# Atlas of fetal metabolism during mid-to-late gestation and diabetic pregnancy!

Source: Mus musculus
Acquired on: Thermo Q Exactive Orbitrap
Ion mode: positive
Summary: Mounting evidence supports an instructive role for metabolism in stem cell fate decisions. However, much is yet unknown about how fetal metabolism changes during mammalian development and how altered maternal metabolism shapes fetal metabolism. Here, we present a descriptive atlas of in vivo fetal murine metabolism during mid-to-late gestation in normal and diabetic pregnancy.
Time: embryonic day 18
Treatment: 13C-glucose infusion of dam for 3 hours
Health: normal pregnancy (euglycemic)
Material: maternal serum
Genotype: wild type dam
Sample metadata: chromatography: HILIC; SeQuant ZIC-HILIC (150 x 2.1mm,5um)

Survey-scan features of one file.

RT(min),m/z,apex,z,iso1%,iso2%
2.27,183.112,1.2e5,-,-,-
2.27,203.127,8.2e4,-,-,-
2.27,192.233,7.6e4,-,-,-
2.32,385.341,3.6e5,-,-,-
2.32,100.076,2.5e5,-,-,-
2.32,202.052,2.0e5,-,-,-
2.32,245.037,1.6e5,-,-,-
2.32,192.139,1.4e5,-,-,-
2.32,223.153,1.3e5,-,-,-
2.32,420.317,9.3e4,-,-,-
2.32,199.180,7.1e4,-,-,-
2.32,127.086,6.8e4,-,-,-
2.32,136.021,6.7e4,-,-,-
2.37,190.107,2.9e5,-,-,-
2.37,874.781,1.1e5,1,83,-
2.37,461.335,6.6e4,-,-,-
2.37,218.084,6.1e4,-,-,-
2.42,86.060,1.9e5,-,-,-
2.42,218.174,1.8e5,-,-,-
2.42,132.102,1.3e5,-,-,-
2.42,282.308,1.2e5,-,-,-
2.42,261.126,7.8e4,-,-,-
2.42,212.127,7.8e4,-,-,-
2.42,443.328,7.5e4,-,-,-
2.42,217.106,4.2e4,-,-,-
2.47,192.068,1.8e5,-,-,-
2.47,190.049,1.6e5,-,-,-
2.47,429.313,9.8e4,-,-,-
2.47,332.330,7.8e4,-,-,-
2.53,243.096,8.2e4,-,-,-
2.53,257.148,5.1e4,-,-,-
2.58,160.096,2.3e5,-,-,-
2.58,404.325,2.2e5,1,28,-
2.58,123.070,1.9e5,-,-,-
2.58,123.018,1.5e5,-,-,-
2.58,127.050,8.8e4,-,-,-
2.58,159.112,8.4e4,-,-,-
2.58,609.342,6.5e4,-,-,-
2.58,123.064,6.5e4,-,-,-
2.58,123.046,5.9e4,-,-,-
2.58,181.068,5.5e4,-,-,-
2.58,330.168,3.3e4,-,-,-
2.63,130.086,2.1e5,-,-,-
2.63,150.058,1.8e5,-,-,-
2.63,136.039,1.2e5,-,-,-
2.63,124.052,1.2e5,-,-,-
2.63,124.097,9.9e4,-,-,-
2.63,204.068,9.8e4,-,-,-
2.63,400.242,8.7e4,-,-,-
2.63,282.157,8.3e4,-,-,-
2.63,402.356,4.5e4,-,-,-
2.63,212.103,4.2e4,-,-,-
2.63,230.101,3.2e4,-,-,-
2.68,176.037,2.6e5,-,-,-
2.68,188.091,2.2e5,-,-,-
2.68,154.049,1.9e5,-,-,-
2.68,304.298,1.5e5,1,21,-
2.68,164.053,5.8e4,-,-,-
2.68,177.065,5.5e4,-,-,-
2.68,237.132,3.2e4,-,-,-
2.68,256.058,2.3e4,-,-,-
2.73,176.127,1.2e5,-,-,-
2.73,244.996,7.1e4,-,-,-
2.73,175.047,6.4e4,-,-,-
2.73,434.335,5.1e4,-,-,-
2.73,209.068,3.3e4,-,-,-
2.73,155.081,3.2e4,-,-,-
2.73,304.210,2.7e4,-,-,-
2.73,212.031,2.5e4,-,-,-
2.79,309.325,3.4e5,1,21,-
2.79,158.081,1.9e5,-,-,-
2.79,190.086,1.8e5,1,13,-
2.79,380.085,1.6e5,-,-,-
2.79,282.325,9.5e4,-,-,-
2.79,212.059,6.6e4,-,-,-
2.79,153.045,5.8e4,-,-,-
2.79,220.136,4.2e4,-,-,-
2.79,159.076,3.5e4,-,-,-
2.79,277.063,3.4e4,-,-,-
2.79,157.097,3.3e4,-,-,-
2.79,208.190,2.9e4,-,-,-
2.79,205.063,2.4e4,-,-,-
2.79,149.042,2.4e4,-,-,-
2.84,262.023,2.4e5,-,-,-
2.84,116.070,8.4e4,-,-,-
2.84,130.065,6.4e4,-,-,-
2.84,178.053,6.0e4,-,-,-
2.84,231.133,5.5e4,-,-,-
2.84,148.096,4.3e4,-,-,-
2.84,123.093,4.2e4,-,-,-
2.84,147.076,4.0e4,-,-,-
2.84,146.046,3.7e4,-,-,-
2.84,286.023,2.8e4,-,-,-
2.84,269.088,2.6e4,-,-,-
2.84,209.101,2.6e4,-,-,-
2.89,206.084,1.8e5,-,-,-
2.89,271.073,7.8e4,-,-,-
2.89,153.015,5.2e4,-,-,-
2.89,160.042,3.9e4,-,-,-
2.89,167.073,3.5e4,-,-,-
2.89,147.994,3.5e4,-,-,-
2.89,191.110,2.9e4,-,-,-
2.89,147.026,2.0e4,-,-,-
2.94,139.050,2.0e5,-,-,-
2.94,170.081,3.8e4,-,-,-
2.94,282.333,3.4e4,-,-,-
2.94,121.039,2.9e4,-,-,-
2.94,332.184,1.8e4,-,-,-
2.99,148.133,1.9e5,-,-,-
2.99,286.102,1.6e5,1,12,-
2.99,232.153,1.6e5,1,14,-
2.99,142.086,1.4e5,-,-,-
2.99,109.032,6.3e4,-,-,-
2.99,85.065,4.3e4,-,-,-
2.99,118.122,3.9e4,-,-,-
2.99,146.007,3.4e4,-,-,-
2.99,445.163,2.5e4,-,-,-
2.99,279.132,2.4e4,-,-,-
2.99,336.154,1.8e4,-,-,-
3.04,154.060,6.7e4,-,-,-
3.04,168.065,6.4e4,-,-,-
3.04,146.047,2.3e4,-,-,-
3.04,242.085,1.8e4,-,-,-
3.04,189.094,1.6e4,-,-,-
3.10,281.294,2.6e5,-,-,-
3.10,113.034,4.6e4,-,-,-
3.10,462.150,3.0e4,-,-,-
3.10,128.070,2.7e4,-,-,-
3.10,434.037,2.2e4,-,-,-
3.10,164.037,1.6e4,-,-,-
3.10,214.047,1.5e4,-,-,-
3.15,169.060,1.5e5,1,7,-
3.15,168.101,1.3e5,1,11,-
3.15,151.061,1.2e5,-,-,-
3.15,283.102,1.2e5,-,-,-
3.15,113.071,8.3e4,-,-,-
3.15,102.055,3.7e4,-,-,-
3.15,229.081,3.1e4,-,-,-
3.15,240.999,2.8e4,-,-,-
3.15,212.072,2.5e4,-,-,-
3.15,251.063,2.1e4,-,-,-
3.15,146.008,2.0e4,-,-,-
3.15,187.107,1.6e4,-,-,-
3.15,396.914,1.5e4,-,-,-
3.15,290.268,1.3e4,-,-,-
3.20,192.065,5.0e4,-,-,-
3.20,134.081,4.6e4,-,-,-
3.20,221.014,2.6e4,-,-,-
3.20,250.044,1.6e4,-,-,-
3.20,137.045,1.4e4,-,-,-
3.20,182.081,1.4e4,-,-,-
3.20,185.092,1.2e4,-,-,-
3.26,223.107,2.0e5,1,13,-
3.26,219.017,9.0e4,-,-,-
3.26,309.143,8.2e4,-,-,-
3.26,217.117,7.9e4,1,14,-
3.26,228.062,6.4e4,-,-,-
3.26,244.036,4.0e4,-,-,-
3.26,212.115,2.2e4,-,-,-
3.26,246.073,1.9e4,-,-,-
3.26,236.044,1.8e4,-,-,-
3.26,327.154,1.2e4,-,-,-
3.31,251.138,2.4e4,-,-,-
3.31,212.075,2.1e4,-,-,-
3.31,293.134,1.5e4,-,-,-
3.31,254.101,1.2e4,-,-,-
3.31,202.068,1.2e4,-,-,-
3.37,188.070,6.7e4,-,-,-
3.37,150.112,5.1e4,-,-,-
3.37,160.075,4.0e4,-,-,-
3.37,237.122,3.7e4,-,-,-
3.37,212.057,3.4e4,-,-,-
3.37,242.099,2.8e4,-,-,-
3.37,203.091,1.8e4,-,-,-
3.37,243.083,1.2e4,-,-,-
3.42,224.091,1.7e5,1,13,-
3.42,212.086,6.9e4,-,-,-
3.42,231.083,4.5e4,-,-,-
3.42,226.127,4.0e4,-,-,-
3.42,228.268,3.5e4,-,-,-
3.42,180.101,2.8e4,-,-,-
3.42,253.263,2.1e4,-,-,-
3.42,277.198,1.2e4,-,-,-
3.42,283.009,1.2e4,-,-,-
3.42,135.066,1.0e4,-,-,-
3.47,261.028,9.5e4,-,-,-
3.47,221.120,4.2e4,-,-,-
3.47,134.043,3.9e4,-,-,-
3.47,339.099,3.0e4,-,-,-
3.47,271.153,2.2e4,-,-,-
3.47,122.027,2.0e4,-,-,-
3.47,313.982,2.0e4,-,-,-
3.47,238.127,1.9e4,-,-,-
3.47,365.205,1.5e4,-,-,-
3.47,394.044,1.3e4,-,-,-
3.53,256.164,9.2e4,-,-,-
3.53,257.980,8.8e4,-,-,-
3.53,248.069,7.8e4,-,-,-
3.53,151.086,7.7e4,-,-,-
3.53,156.041,6.4e4,-,-,-
